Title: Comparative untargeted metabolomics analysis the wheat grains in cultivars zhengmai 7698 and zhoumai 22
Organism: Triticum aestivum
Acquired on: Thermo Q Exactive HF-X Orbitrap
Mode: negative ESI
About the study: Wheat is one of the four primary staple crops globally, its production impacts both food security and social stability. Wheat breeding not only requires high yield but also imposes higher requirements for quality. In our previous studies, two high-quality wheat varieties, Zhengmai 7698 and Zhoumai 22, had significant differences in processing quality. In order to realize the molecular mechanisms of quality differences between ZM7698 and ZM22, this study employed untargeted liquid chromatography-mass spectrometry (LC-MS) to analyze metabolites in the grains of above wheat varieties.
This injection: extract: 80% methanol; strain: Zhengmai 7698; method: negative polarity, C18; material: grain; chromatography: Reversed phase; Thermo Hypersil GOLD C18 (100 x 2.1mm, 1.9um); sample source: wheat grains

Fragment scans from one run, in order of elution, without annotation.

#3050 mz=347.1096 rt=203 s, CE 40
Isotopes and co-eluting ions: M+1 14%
# vs [>60%]
347.1092
# s [25-60%]
301.0031
# m [5-25%]
146.9623	95.8967	82.0666

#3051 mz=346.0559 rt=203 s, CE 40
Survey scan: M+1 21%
# vs [>60%]
78.9578
# s [25-60%]
300.9952	96.9694

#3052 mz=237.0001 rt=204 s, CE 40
# vs [>60%]
152.9978	120.9966	115.0036
# s [25-60%]
132.9902	103.9195	87.9162

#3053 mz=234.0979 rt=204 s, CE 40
# vs [>60%]
234.1015
# s [25-60%]
169.9415	158.0833	144.9440	101.9247
# m [5-25%]
220.0647

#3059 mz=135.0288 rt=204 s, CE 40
# vs [>60%]
62.4183
# s [25-60%]
76.9127	71.6021	69.8319

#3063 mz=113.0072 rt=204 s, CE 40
# vs [>60%]
62.4136
# s [25-60%]
84.9769	57.0162

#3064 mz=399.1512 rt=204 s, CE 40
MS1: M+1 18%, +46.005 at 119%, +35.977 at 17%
# vs [>60%]
300.9922	237.1014	85.9086	69.8806

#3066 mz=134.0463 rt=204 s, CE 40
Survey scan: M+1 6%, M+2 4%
# vs [>60%]
134.0473	62.3557	51.6400
# s [25-60%]
89.8675

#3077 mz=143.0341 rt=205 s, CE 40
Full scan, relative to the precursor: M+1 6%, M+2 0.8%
# vs [>60%]
98.5079	87.3969	62.4057
# s [25-60%]
71.2218

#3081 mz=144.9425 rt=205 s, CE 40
# vs [>60%]
53.1389	53.0796

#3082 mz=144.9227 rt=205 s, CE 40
# vs [>60%]
103.9904	70.0488	68.0986	67.9769

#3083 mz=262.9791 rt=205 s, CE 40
# vs [>60%]
217.5080
# m [5-25%]
151.0023	127.4129	73.8363	62.3754	60.3606

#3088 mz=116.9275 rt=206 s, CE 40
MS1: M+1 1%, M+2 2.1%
# vs [>60%]
116.9288
# s [25-60%]
85.5394
# m [5-25%]
78.6896

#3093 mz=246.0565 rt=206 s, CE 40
# vs [>60%]
246.0593
# s [25-60%]
202.0677	158.0772	51.9687

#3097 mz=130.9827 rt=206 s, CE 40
# vs [>60%]
72.9329	62.3615	57.2512	52.3444

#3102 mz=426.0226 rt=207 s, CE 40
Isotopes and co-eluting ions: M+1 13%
# vs [>60%]
217.8319	78.9585
# s [25-60%]
300.9953	217.8580	158.9264	134.0473

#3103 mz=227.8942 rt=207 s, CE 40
# vs [>60%]
221.6003	221.5766
# s [25-60%]
217.8330	159.9804	126.2804	92.1778	77.8112	76.3187	68.5129	62.4051	60.7606	51.6626

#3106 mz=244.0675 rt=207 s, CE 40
# vs [>60%]
244.0709	216.0747
# s [25-60%]
188.0788	175.9612	146.9620
# m [5-25%]
107.9849

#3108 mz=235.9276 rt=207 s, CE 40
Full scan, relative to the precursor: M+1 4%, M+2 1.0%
# vs [>60%]
120.9956
# s [25-60%]
152.9970	115.0035	103.9196
# m [5-25%]
124.0951	67.9706	55.9801

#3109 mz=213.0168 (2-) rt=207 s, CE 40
# vs [>60%]
216.0910
# m [5-25%]
300.9992	277.9272	186.1437	170.4732	150.9163	142.0015	114.0557	111.0197	87.0084	80.7709	74.1651	62.3890	50.5052

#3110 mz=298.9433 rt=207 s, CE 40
# vs [>60%]
298.9476
# s [25-60%]
216.1089	216.0930
# m [5-25%]
216.0484	203.9435	122.0755

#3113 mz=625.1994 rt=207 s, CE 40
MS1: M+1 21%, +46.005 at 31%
# vs [>60%]
300.9765
# m [5-25%]
575.1719	497.5750	451.2449	365.8920	180.9829	158.9993	52.0761

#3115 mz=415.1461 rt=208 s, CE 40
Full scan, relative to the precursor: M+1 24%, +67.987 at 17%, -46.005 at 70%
# vs [>60%]
300.9859
# s [25-60%]
367.2553	165.9806	58.9679

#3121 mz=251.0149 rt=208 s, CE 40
# vs [>60%]
183.0294
# s [25-60%]
137.0583	137.0229	121.0267
# m [5-25%]
52.0608

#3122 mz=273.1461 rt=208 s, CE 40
# vs [>60%]
227.0676	217.0113
# m [5-25%]
227.0100	184.0628

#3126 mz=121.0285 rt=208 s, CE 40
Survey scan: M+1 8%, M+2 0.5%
# vs [>60%]
121.0286
# m [5-25%]
107.8107	62.3788	59.2520	57.9945	55.0578	53.7791	50.5371

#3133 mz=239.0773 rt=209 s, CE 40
# vs [>60%]
210.8980	102.9566
# s [25-60%]
192.8861	178.8057	138.9614	100.9493	100.9055	84.0725

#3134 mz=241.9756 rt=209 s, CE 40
# vs [>60%]
78.9580
# s [25-60%]
197.9876	168.0427
# m [5-25%]
103.9200	59.9357

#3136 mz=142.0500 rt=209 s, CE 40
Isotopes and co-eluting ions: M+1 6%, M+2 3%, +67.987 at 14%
# vs [>60%]
79.7078	62.3942
# s [25-60%]
91.6165

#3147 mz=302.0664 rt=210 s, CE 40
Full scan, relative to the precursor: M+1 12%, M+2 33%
# vs [>60%]
302.0692	242.0822	134.0469
# s [25-60%]
164.8531	52.0521

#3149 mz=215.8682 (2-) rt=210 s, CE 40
# vs [>60%]
157.8633	125.8735
# s [25-60%]
301.0139	300.9776	157.8498	108.2597	99.6026	62.3884	58.1257
# m [5-25%]
114.7449	103.3113	98.8592	71.4367	52.7927

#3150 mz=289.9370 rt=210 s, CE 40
# vs [>60%]
261.8961	243.8822	216.2738	216.2206	85.0463
# s [25-60%]
199.2175	109.0020	63.0209

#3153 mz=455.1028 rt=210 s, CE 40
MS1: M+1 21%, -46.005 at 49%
# vs [>60%]
218.1395
# s [25-60%]
300.9944	112.9859
# m [5-25%]
369.9497	333.6772	159.0287	159.0129	92.0211

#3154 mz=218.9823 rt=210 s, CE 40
# vs [>60%]
218.9857	190.9886	157.0779	154.9474	89.0237
# s [25-60%]
190.9363	170.9614	161.0459	155.0525	135.0070	121.9220	120.1275

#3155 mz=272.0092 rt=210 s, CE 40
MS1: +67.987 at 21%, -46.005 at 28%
# vs [>60%]
215.0217
# s [25-60%]
226.0044
# m [5-25%]
272.0125	145.9563	130.0027

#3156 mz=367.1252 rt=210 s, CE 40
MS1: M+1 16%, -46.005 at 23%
# vs [>60%]
216.7932
# s [25-60%]
367.1299
# m [5-25%]
301.0083	300.9752	249.0648	236.8598	176.9341	106.0306

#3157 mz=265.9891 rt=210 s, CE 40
# vs [>60%]
134.0462
# m [5-25%]
219.8481	214.1984	150.0414
# w [<5%]
237.9964	219.9860	214.1736	107.0360

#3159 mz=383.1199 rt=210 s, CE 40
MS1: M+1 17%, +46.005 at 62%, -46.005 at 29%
# vs [>60%]
300.9760	245.7250	101.0139
# s [25-60%]
225.1214

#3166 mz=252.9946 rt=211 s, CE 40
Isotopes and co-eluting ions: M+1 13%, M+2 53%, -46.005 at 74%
# vs [>60%]
219.8855	206.9926	163.0024
# s [25-60%]
145.0079
# m [5-25%]
142.0405

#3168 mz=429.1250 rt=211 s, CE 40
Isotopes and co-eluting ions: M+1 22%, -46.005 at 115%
# vs [>60%]
301.0000	268.9148	214.2296	111.9665	106.1329

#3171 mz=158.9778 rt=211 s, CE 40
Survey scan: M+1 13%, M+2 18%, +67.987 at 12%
# vs [>60%]
130.9826
# s [25-60%]
102.9876
# m [5-25%]
158.9795	114.9876	86.9927	70.9977	68.9944
# w [<5%]
129.0198	92.9946	73.0290

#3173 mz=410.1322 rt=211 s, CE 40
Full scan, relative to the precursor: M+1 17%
# vs [>60%]
215.2589
# s [25-60%]
300.9843	215.2340	143.0356
# m [5-25%]
227.8954	206.8367

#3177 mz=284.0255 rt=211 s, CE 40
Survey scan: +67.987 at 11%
# vs [>60%]
256.0310
# s [25-60%]
142.9467	114.9519	98.9560
# m [5-25%]
210.0288	159.0290	154.9288	86.8629	70.9327

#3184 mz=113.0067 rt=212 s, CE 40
# vs [>60%]
78.8516	73.1750	68.9951	66.3749	62.4124	59.6362

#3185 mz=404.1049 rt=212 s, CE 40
# vs [>60%]
300.9815
# s [25-60%]
61.9874
# m [5-25%]
127.0384	114.9919	58.9256

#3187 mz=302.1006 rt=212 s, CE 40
# vs [>60%]
216.0440	216.0005	134.0475
# s [25-60%]
242.0816	94.8768

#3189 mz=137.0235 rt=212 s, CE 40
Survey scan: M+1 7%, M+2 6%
# vs [>60%]
102.5781	62.3981

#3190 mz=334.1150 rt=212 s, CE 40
# vs [>60%]
173.9483	132.1392	112.0397	90.0858
# s [25-60%]
130.0873	124.9393	99.0559	84.0128	72.9390

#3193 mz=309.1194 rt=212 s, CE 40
# vs [>60%]
301.0086	300.9752	146.0822
# s [25-60%]
262.7766	233.1546	158.9571	91.0812

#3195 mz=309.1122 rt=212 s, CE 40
# vs [>60%]
214.0362
# s [25-60%]
300.9990
# m [5-25%]
214.0612	146.0830	105.0064	103.0499

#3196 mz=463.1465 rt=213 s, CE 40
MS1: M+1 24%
# vs [>60%]
216.2679
# s [25-60%]
300.9890
# m [5-25%]
130.7642	98.3970	90.6086	88.8553	77.6020	62.3884

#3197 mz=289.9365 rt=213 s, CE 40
# vs [>60%]
214.9647
# m [5-25%]
202.3898	62.4060	61.9216	56.7700

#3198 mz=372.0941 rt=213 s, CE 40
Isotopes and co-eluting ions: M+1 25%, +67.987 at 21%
# vs [>60%]
214.9516
# s [25-60%]
324.0569	214.9044	174.1357	148.0093	70.9058

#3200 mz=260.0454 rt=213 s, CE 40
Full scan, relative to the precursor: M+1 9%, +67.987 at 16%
# vs [>60%]
260.0453
# s [25-60%]
220.2143	130.0868
# m [5-25%]
232.0532	221.8451	147.1898	83.0666	55.9131

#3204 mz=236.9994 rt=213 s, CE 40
# vs [>60%]
120.9967
# s [25-60%]
152.9979	132.9911	115.0035

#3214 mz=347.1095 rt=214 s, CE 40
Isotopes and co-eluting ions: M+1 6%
# vs [>60%]
347.1095	301.0017
# m [5-25%]
180.1017	173.9602	172.0624	158.9099	78.9582

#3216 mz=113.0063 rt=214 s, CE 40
# vs [>60%]
100.8614	92.4941	75.5948	62.4101	56.9201

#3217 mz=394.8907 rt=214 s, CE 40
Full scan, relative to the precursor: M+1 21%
# vs [>60%]
301.0022	190.9302	146.9395
# s [25-60%]
311.3551	70.0878

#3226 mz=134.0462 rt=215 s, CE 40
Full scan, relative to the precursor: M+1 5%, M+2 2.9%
# vs [>60%]
134.0467
# s [25-60%]
118.1121	74.9839	56.8913

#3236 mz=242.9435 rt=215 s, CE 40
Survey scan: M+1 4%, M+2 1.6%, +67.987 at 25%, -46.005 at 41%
# vs [>60%]
174.9555	146.9604
# m [5-25%]
118.9652
# w [<5%]
194.0128	113.1233

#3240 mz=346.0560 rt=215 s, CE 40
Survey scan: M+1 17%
# vs [>60%]
346.0609	78.9585
# s [25-60%]
331.2287	327.8307	313.2353	300.9807	215.2723
# m [5-25%]
262.0507	134.0477

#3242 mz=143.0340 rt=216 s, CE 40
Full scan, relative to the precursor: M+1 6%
# vs [>60%]
96.2498	87.9976	86.4919	62.4054	57.9091	50.0728
# s [25-60%]
52.7802

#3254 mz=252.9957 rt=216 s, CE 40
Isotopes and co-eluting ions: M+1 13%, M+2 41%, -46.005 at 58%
# vs [>60%]
206.9904
# s [25-60%]
163.0029	119.0116
# m [5-25%]
229.0792	227.9248	217.1273	145.8375	56.9349

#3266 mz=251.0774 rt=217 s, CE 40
# vs [>60%]
183.0295
# s [25-60%]
183.0975	137.0221
# m [5-25%]
251.0789	198.9575	112.9857

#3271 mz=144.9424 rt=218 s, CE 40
# vs [>60%]
66.9489	62.4155
# s [25-60%]
68.5320	61.3211	60.0519	50.9210	50.7777

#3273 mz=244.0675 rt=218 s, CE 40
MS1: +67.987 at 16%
# vs [>60%]
244.0708	216.0751
# s [25-60%]
175.9614	138.9014	119.0033	106.0484	87.9544

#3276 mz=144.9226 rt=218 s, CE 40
# vs [>60%]
119.3163	88.0908	62.4040	60.3654	51.6383
# s [25-60%]
51.1601

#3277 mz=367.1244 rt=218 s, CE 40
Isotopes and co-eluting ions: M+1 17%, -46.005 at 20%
# vs [>60%]
367.1294	300.9829	215.0404	214.9882
# s [25-60%]
150.1019	138.0349	107.9790

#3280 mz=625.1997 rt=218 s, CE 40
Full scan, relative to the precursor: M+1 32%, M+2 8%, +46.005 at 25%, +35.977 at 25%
# vs [>60%]
215.9022
# s [25-60%]
300.9976
# m [5-25%]
198.9479	146.3360	92.7811	62.3913

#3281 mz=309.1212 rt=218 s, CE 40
# vs [>60%]
309.1211	301.0007
# s [25-60%]
146.0825
# m [5-25%]
261.8514	250.1236	242.1821	104.9536	104.8967	87.0777

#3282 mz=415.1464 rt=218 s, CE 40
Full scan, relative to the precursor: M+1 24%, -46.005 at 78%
# vs [>60%]
218.3544
# s [25-60%]
300.9906	225.3517	218.3289	62.3675
# m [5-25%]
350.3993	75.2894	50.3930

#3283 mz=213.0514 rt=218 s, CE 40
# vs [>60%]
150.9158	114.0557	111.0200	87.0084
# s [25-60%]
145.0511	144.9920	134.1043	109.9025

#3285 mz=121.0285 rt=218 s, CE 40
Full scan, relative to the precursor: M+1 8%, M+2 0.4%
# vs [>60%]
121.0284
# m [5-25%]
105.2390	86.8506	73.1045	62.3723	60.4842

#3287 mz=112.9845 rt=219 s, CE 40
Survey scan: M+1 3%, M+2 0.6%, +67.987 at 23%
# vs [>60%]
76.7647	70.8944	62.3948	60.3963
# s [25-60%]
80.7306

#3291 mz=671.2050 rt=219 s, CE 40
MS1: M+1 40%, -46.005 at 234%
# vs [>60%]
217.6815
# s [25-60%]
300.9857
# m [5-25%]
262.4352	172.9669	126.6354	100.2513	61.8509

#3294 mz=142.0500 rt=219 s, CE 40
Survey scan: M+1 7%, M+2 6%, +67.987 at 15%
# vs [>60%]
118.5759	94.0484	62.3803	51.6719
# s [25-60%]
126.7097	56.5195

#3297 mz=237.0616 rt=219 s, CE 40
# vs [>60%]
215.9558
# m [5-25%]
162.8954	152.9970	132.9909	120.9961	103.9201

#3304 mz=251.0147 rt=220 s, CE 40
# vs [>60%]
217.7777	183.0288
# s [25-60%]
137.0224
# m [5-25%]
251.0180	194.9275	129.9748	59.0131	52.0487

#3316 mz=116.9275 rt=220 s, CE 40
# vs [>60%]
116.9289
# s [25-60%]
62.3493
# m [5-25%]
83.6100	80.9783

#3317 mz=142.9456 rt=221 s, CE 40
# vs [>60%]
128.3086	123.2570	98.3832	64.7335	63.8112	62.3702

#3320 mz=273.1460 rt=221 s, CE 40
# vs [>60%]
226.8778	183.1128	179.7901	73.0065

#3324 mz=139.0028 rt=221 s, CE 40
# vs [>60%]
131.5773	120.8252	97.3799	78.1259

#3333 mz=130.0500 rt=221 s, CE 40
# vs [>60%]
89.4381	80.9743	68.2562	66.1998	62.3747

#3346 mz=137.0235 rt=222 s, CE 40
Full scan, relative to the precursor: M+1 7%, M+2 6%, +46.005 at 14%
# vs [>60%]
132.1778	128.8262	117.0330	98.9745	97.9455	94.1227	77.9199	77.9150	74.0580	74.0296	71.0469	68.9636	60.0637	55.0329

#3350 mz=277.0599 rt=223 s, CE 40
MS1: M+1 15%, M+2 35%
# vs [>60%]
249.0262
# s [25-60%]
201.0175	134.0175	120.0970	96.9547

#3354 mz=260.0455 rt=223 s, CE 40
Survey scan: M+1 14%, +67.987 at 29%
# vs [>60%]
260.0447
# s [25-60%]
232.0525	230.0369	130.0872
# m [5-25%]
221.8459	133.1115	91.1024

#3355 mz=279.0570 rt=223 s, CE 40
# vs [>60%]
221.5940	221.5704
# s [25-60%]
272.4274	216.4904	216.4720	216.4310	214.9302	144.2772	142.8530	124.2612	107.8378	92.8685	65.4474

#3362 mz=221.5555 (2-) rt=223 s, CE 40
# vs [>60%]
217.0376	192.9291
# s [25-60%]
300.9903	174.9198
# m [5-25%]
407.7734	202.9153	190.9986	174.9032	153.0186	113.0243	101.0238	64.9884	62.3788	59.0131

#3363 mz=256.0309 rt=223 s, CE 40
# vs [>60%]
219.8452
# m [5-25%]
217.0194	174.8265	103.9819	92.0911	54.0722

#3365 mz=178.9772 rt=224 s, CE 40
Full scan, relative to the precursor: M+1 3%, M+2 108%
# vs [>60%]
134.9870
# s [25-60%]
178.9794	90.9970
# m [5-25%]
150.9533
# w [<5%]
161.0466	122.9597	92.9945	89.0241	71.0133	59.0127

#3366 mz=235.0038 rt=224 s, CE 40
# vs [>60%]
221.5860	221.5639
# s [25-60%]
217.6301	166.9251	91.0990	63.4666	58.5706	51.7553
